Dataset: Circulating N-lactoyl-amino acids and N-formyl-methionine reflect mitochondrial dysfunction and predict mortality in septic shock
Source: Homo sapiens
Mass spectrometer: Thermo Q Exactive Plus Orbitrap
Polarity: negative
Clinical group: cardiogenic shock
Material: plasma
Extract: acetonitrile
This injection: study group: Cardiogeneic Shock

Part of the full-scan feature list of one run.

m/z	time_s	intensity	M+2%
349.242	172	6.9e4	-
288.049	173	2.5e5	-
291.059	173	2.2e5	-
117.037	173	6.9e4	-
117.071	173	6.6e4	-
117.064	173	6.5e4	-
307.033	173	3.9e4	-
263.029	175	4.4e5	-
117.059	175	4.1e5	22
199.059	175	2.0e5	-
117.099	175	2.0e5	-
117.014	175	1.8e5	-
186.041	175	1.8e5	-
318.096	175	1.1e5	-
155.071	175	1.1e5	-
649.347	175	9.3e4	-
310.031	175	5.6e4	-
313.041	175	5.1e4	-
362.119	175	4.1e4	-
583.255	175	3.7e4	-
216.092	175	3.5e4	-
357.109	176	9.9e5	-
379.091	176	8.7e5	-
277.976	176	2.6e5	-
217.089	176	1.5e5	-
156.013	176	6.3e4	-
296.114	176	6.0e4	-
118.062	176	5.8e4	-
235.119	176	5.8e4	-
506.265	176	5.8e4	-
336.661	176	5.5e4	-
191.108	176	5.4e4	-
152.046	176	4.4e4	-
243.171	176	4.2e4	-
165.041	176	3.7e4	-
91.030	177	2.8e5	-
260.054	177	2.8e5	-
401.073	177	9.6e4	-
395.065	177	6.6e4	-
309.119	177	6.3e4	-
149.082	177	6.2e4	-
437.050	177	6.2e4	-
216.007	177	5.7e4	-
154.000	177	5.4e4	-
580.132	177	5.3e4	-
278.007	177	4.6e4	-
428.156	177	4.2e4	-
177.128	177	4.0e4	-
346.066	177	3.8e4	-
289.052	177	3.5e4	-
200.033	178	9.1e5	-
151.061	178	8.5e5	-
98.025	178	5.5e5	-
106.041	178	7.8e4	-
285.075	178	4.1e4	-
370.135	178	3.7e4	-
488.193	178	3.6e4	-
364.052	178	3.6e4	-
147.066	179	7.1e5	-
178.044	179	4.4e5	-
284.089	179	4.4e5	-
178.026	179	2.4e5	-
159.030	179	1.8e5	-
178.078	179	1.6e5	-
117.043	179	1.4e5	-
460.148	179	1.2e5	-
463.147	179	1.2e5	-
178.085	179	8.4e4	-
91.040	179	7.8e4	-
178.017	179	7.7e4	-
117.074	179	7.0e4	-
243.039	179	5.4e4	-
262.039	179	4.7e4	-
281.089	179	4.1e4	-
341.110	181	1.2e5	-
138.028	181	4.8e4	-
276.028	181	4.1e4	-
298.010	181	3.6e4	-
149.047	182	1.5e5	-
122.024	182	5.5e4	-
262.033	183	1.5e5	-
236.971	183	4.3e4	-
213.002	183	4.2e4	-
124.002	184	2.5e5	-
360.109	184	1.8e5	-
382.091	184	1.7e5	-
240.025	184	1.5e5	-
201.036	184	9.1e4	-
392.060	184	8.8e4	-
109.041	184	8.3e4	-
203.033	184	8.0e4	-
356.099	184	7.8e4	-
263.054	184	6.7e4	-
417.074	184	6.3e4	-
148.070	184	5.5e4	-
275.997	184	4.9e4	-
322.029	184	4.3e4	-
104.026	184	4.1e4	-
161.046	186	7.2e5	-
257.992	186	7.1e4	-
